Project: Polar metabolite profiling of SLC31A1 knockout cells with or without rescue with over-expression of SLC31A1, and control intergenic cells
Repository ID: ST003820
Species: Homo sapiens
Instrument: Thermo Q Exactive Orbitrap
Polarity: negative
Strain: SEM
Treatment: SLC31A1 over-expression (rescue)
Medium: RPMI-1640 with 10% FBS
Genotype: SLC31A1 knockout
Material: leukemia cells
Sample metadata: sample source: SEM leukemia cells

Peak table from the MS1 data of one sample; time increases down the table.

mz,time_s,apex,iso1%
515.132,159,4.8e5,-
74.991,159,4.6e5,-
222.993,159,4.6e5,-
581.924,159,3.3e5,-
383.057,161,7.3e5,-
133.052,161,4.9e5,-
148.052,161,4.9e5,-
343.149,161,4.7e5,-
426.064,161,4.2e5,-
134.036,161,4.0e5,-
118.041,161,3.7e5,-
125.036,161,3.5e5,-
398.970,163,6.8e5,-
273.065,164,4.1e6,-
83.014,164,7.8e5,-
98.025,164,5.3e5,-
447.004,164,5.3e5,-
193.000,164,4.8e5,-
481.177,164,4.7e5,-
422.068,164,3.7e5,-
78.011,164,3.2e5,-
178.984,165,1.3e6,-
96.978,165,8.2e5,-
258.190,165,8.2e5,-
192.998,165,6.5e5,-
299.198,165,6.2e5,20
229.959,165,5.1e5,-
549.970,165,4.3e5,-
210.005,165,3.7e5,-
116.929,165,3.3e5,-
149.002,165,3.3e5,-
166.054,167,1.3e6,-
179.989,167,1.1e6,-
149.994,167,8.4e5,-
204.124,167,6.5e5,-
469.957,167,5.7e5,-
134.047,167,5.6e5,-
143.071,167,4.1e5,-
178.928,167,3.8e5,-
192.067,169,1.3e6,-
123.010,169,9.9e5,-
222.993,169,5.6e5,-
209.003,170,1.4e6,-
153.979,170,3.2e5,-
261.937,172,3.6e6,9
468.954,172,3.0e6,-
151.005,172,1.8e6,-
178.985,172,1.4e6,-
135.002,172,5.0e5,-
179.056,172,4.7e5,-
549.952,173,1.3e6,29
126.012,173,3.7e6,9
122.003,173,2.7e6,-
149.000,173,8.8e5,-
100.986,173,8.4e5,-
122.025,173,7.4e5,-
118.030,173,7.1e5,-
306.968,173,5.6e5,-
274.069,173,4.6e5,-
194.007,173,4.6e5,-
225.981,173,4.4e5,-
274.003,173,4.3e5,-
264.060,173,4.2e5,-
194.005,173,3.7e5,-
178.928,173,3.3e5,-
172.958,175,2.2e6,-
139.007,175,1.8e6,-
179.001,175,1.4e6,-
273.034,175,1.0e6,-
154.947,175,9.2e5,-
232.925,175,7.9e5,-
223.980,175,7.6e5,-
145.052,175,7.4e5,-
171.067,175,6.7e5,-
193.000,175,6.5e5,-
118.041,175,6.1e5,-
399.052,175,6.1e5,-
222.994,175,5.9e5,-
194.046,175,5.7e5,-
151.993,175,5.5e5,-
105.019,175,5.3e5,-
121.052,175,5.0e5,-
130.041,175,4.1e5,-
426.064,175,4.0e5,-
440.079,175,3.6e5,-
148.052,175,3.3e5,-
195.003,177,3.9e6,-
173.002,177,7.6e5,-
115.040,177,6.5e5,-
222.973,177,5.3e5,-
348.978,177,3.6e5,-
122.036,177,3.6e5,-
136.052,177,3.2e5,-
163.063,177,3.1e5,-
122.995,178,1.9e6,-
136.994,178,1.4e6,-
151.998,178,1.3e6,-
179.992,178,1.3e6,-
101.061,178,1.3e6,-
123.056,178,9.4e5,-
133.994,178,8.7e5,-
492.877,178,7.8e5,-
322.907,178,7.0e5,-
222.971,178,6.5e5,-
173.018,178,6.2e5,-
80.012,178,4.1e5,-
151.051,178,3.3e5,-
124.003,180,1.0e6,-
96.977,180,7.7e5,-
81.046,180,3.9e5,-
262.975,180,3.7e5,-
91.030,180,3.7e5,-
186.031,180,3.3e5,-
158.082,181,1.4e6,-
178.051,181,9.3e5,-
121.041,181,7.1e5,-
350.046,181,6.2e5,-
742.953,181,4.7e5,-
133.087,181,4.4e5,-
99.009,181,3.8e5,-
188.986,181,3.5e5,-
159.103,183,7.2e5,-
149.001,183,6.5e5,-
346.981,183,3.5e5,-
96.977,185,8.6e5,-
139.023,185,6.3e5,-
222.993,185,4.3e5,-
190.054,186,1.8e6,-
407.002,186,1.2e6,-
442.933,186,1.1e6,-
133.994,186,8.2e5,-
419.002,186,3.9e5,-
213.982,186,3.9e5,-
178.984,188,1.4e6,-
232.925,188,8.7e5,-
154.947,188,7.8e5,-
195.041,188,4.3e5,-
383.057,188,4.0e5,-
317.172,189,4.9e5,24
142.957,189,1.9e6,-
397.947,189,1.5e6,-
98.949,189,1.4e6,-
123.010,189,9.7e5,-
354.053,189,6.7e5,24
100.946,189,5.4e5,-
415.007,189,5.1e5,-
222.993,189,4.5e5,-
247.119,189,4.3e5,-
144.955,191,7.3e5,-
95.025,191,6.5e5,-
222.973,191,4.6e5,-
196.007,191,4.5e5,-
194.006,191,4.5e5,-
170.977,191,3.5e5,-
139.015,191,3.3e5,-
604.871,192,3.5e5,-
353.049,192,2.8e6,-
111.009,192,4.6e5,-
564.954,192,3.4e5,-
269.039,192,3.3e5,-
311.169,194,3.9e6,18
265.148,194,3.8e6,12
397.227,194,3.3e6,23
353.201,194,3.2e6,-
441.253,194,2.9e6,-
309.174,194,2.5e6,14
325.184,194,2.4e6,18
297.153,194,2.3e6,-
485.280,194,2.0e6,-
422.997,194,1.9e6,18
379.007,194,1.7e6,-
529.306,194,1.7e6,18
573.332,194,1.3e6,29
164.900,194,1.1e6,-
617.359,194,8.8e5,33
602.875,194,8.5e5,20
151.981,194,6.7e5,-
339.200,194,5.7e5,-
130.931,194,5.6e5,-
242.047,194,5.1e5,-
513.311,194,3.7e5,-
628.899,195,8.4e5,35
162.903,196,2.1e6,-
148.987,196,6.6e5,-
139.051,196,3.8e5,-
596.927,197,1.1e6,17
170.991,197,3.7e5,-
448.980,197,3.3e5,-
766.539,197,3.2e5,-
124.994,199,2.7e6,-
126.936,199,1.2e6,-
149.000,199,8.0e5,-
301.213,199,6.9e5,20
216.992,199,6.7e5,-
186.113,199,5.5e5,-
228.013,199,5.1e5,-
171.067,199,5.0e5,-
222.971,199,4.7e5,-
117.056,199,4.2e5,-
219.969,199,3.3e5,-
